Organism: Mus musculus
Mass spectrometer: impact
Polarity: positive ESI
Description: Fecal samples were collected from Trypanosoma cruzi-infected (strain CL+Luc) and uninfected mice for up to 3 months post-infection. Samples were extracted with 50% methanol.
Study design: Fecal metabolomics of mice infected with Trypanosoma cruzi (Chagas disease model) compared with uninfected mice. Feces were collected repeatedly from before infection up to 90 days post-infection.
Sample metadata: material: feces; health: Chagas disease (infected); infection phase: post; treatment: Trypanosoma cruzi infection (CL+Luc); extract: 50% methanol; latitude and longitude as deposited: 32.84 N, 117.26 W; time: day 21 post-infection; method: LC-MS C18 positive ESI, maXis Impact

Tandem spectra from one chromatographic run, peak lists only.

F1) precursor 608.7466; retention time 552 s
Ion m/z	INTENSITY
81.037	15
87.051	27
99.088	21
103.046	17
117.097	57
157.129	23
175.138	41
233.177	26
313.203	26
331.215	22
333.159	18
371.245	17
389.257	48
391.195	20
410.244	16
447.294	43
448.296	16
449.246	21
497.298	15
505.333	43
563.376	33
565.311	15
565.342	16
605.404	55
605.738	100
606.070	49
606.401	47
606.713	18

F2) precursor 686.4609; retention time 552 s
Ion m/z	INTENSITY
87.051	50
99.087	20
103.045	30
108.092	22
115.080	28
117.097	72
133.092	57
157.128	37
175.137	64
177.118	27
233.181	50
313.202	28
389.252	21
419.262	20
447.293	20
505.337	32
563.381	23
565.357	20
664.107	30
664.436	52
664.777	21
683.443	100
683.776	27
683.954	28
684.116	42
684.442	66
684.770	49
684.960	39

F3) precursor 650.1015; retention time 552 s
Ion m/z	INTENSITY
87.050	6
89.066	6
99.087	7
115.080	6
117.097	15
133.092	13
157.127	6
175.138	14
233.178	6
313.201	9
331.212	7
371.245	6
382.229	7
389.255	24
393.213	11
411.251	8
440.271	7
447.296	17
448.302	6
451.260	8
469.292	8
505.335	19
556.350	6
563.376	13
621.419	9
625.382	9
648.437	17
650.098	100

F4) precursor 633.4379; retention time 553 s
Ion m/z	INTENSITY
87.050	34
89.066	22
99.087	39
108.092	19
115.081	41
117.097	100
133.091	47
157.127	32
175.138	60
177.117	34
233.180	33
331.215	22
349.190	33
371.241	22
389.254	76
433.275	20
447.292	82
448.298	20
465.273	19
476.808	18
505.334	71
523.310	24
549.355	17
563.376	46
581.358	24
621.415	33
622.423	20
631.905	37

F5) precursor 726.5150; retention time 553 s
Ion m/z	INTENSITY
87.051	17
89.066	18
99.087	32
115.080	38
117.097	100
133.092	31
144.081	18
157.126	42
175.138	75
177.120	18
186.130	25
233.180	38
313.205	15
331.212	18
389.252	50
445.281	13
447.295	63
505.336	62
506.339	14
563.380	50
564.380	18
621.416	46
622.417	15
668.114	20
668.448	18
679.456	32
709.470	13
723.474	13

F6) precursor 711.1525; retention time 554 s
Ion m/z	INTENSITY
87.051	35
89.067	27
99.086	52
115.081	48
117.097	96
133.091	66
144.082	25
157.126	50
175.137	100
177.116	43
233.180	42
349.186	27
405.248	24
419.262	21
447.291	21
477.306	23
505.329	24
507.318	22
623.403	21
637.412	22
651.431	21
667.423	26
695.457	22
697.436	20
707.469	24
708.130	35
708.465	44
708.800	21

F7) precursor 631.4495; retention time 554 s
Ion m/z	INTENSITY
89.065	42
117.096	76
133.091	66
144.082	29
157.128	29
175.138	71
177.117	28
233.180	42
313.205	39
331.212	35
349.184	37
371.242	30
389.251	64
407.227	27
433.282	21
447.293	100
448.294	30
465.274	25
476.298	25
505.333	73
563.374	61
581.351	37
621.419	39
628.376	56
628.712	49
629.049	35
629.409	54
629.744	72

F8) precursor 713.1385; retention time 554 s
Ion m/z	INTENSITY
87.050	6
89.066	6
99.086	7
115.082	7
117.097	17
133.092	12
144.082	5
157.127	7
175.138	9
177.116	5
233.179	4
389.249	6
447.292	7
505.331	6
563.377	5
579.378	4
593.388	5
621.410	4
651.426	4
653.430	5
667.423	4
681.446	4
683.416	4
695.454	5
710.118	4
710.462	4
711.451	5
713.137	100

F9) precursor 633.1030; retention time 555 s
Ion m/z	INTENSITY
89.065	20
99.087	28
117.097	100
133.092	48
157.127	25
175.139	56
177.117	31
233.179	33
313.202	38
331.212	28
349.189	39
371.242	19
389.251	76
407.227	27
447.293	96
448.298	23
465.267	22
505.332	73
506.336	31
523.309	26
534.335	21
563.377	57
564.376	21
581.357	32
621.416	41
629.744	49
630.081	59
630.414	24

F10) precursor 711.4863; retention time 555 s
Ion m/z	INTENSITY
87.051	48
89.066	45
99.086	59
115.080	51
117.096	100
133.092	88
144.084	39
157.126	49
175.139	90
177.117	58
233.179	53
435.260	25
447.289	30
505.332	27
551.347	22
567.332	24
593.387	26
609.384	22
625.381	27
651.423	28
653.426	22
667.425	29
681.446	25
695.459	24
697.437	28
708.125	45
708.461	46
709.473	22

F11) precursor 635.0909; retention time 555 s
Ion m/z	INTENSITY
87.051	4
89.067	4
115.081	5
117.097	15
133.090	6
144.082	4
157.108	4
175.137	9
186.129	5
233.181	7
313.202	7
331.208	6
349.187	6
371.243	5
389.251	14
390.260	4
407.230	4
447.293	17
448.299	4
476.299	5
505.333	14
523.309	5
534.341	5
563.375	11
581.356	5
621.412	7
632.411	4
635.089	100

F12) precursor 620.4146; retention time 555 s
Ion m/z	INTENSITY
89.066	3
99.087	4
115.081	4
117.097	11
133.092	3
157.128	3
175.137	6
177.116	3
313.203	4
331.212	5
363.204	4
371.243	4
389.252	9
421.243	4
425.267	4
447.297	13
448.298	3
454.286	3
479.285	3
483.304	4
483.808	3
505.335	9
506.343	3
512.330	4
537.328	3
563.378	5
595.369	5
620.413	100
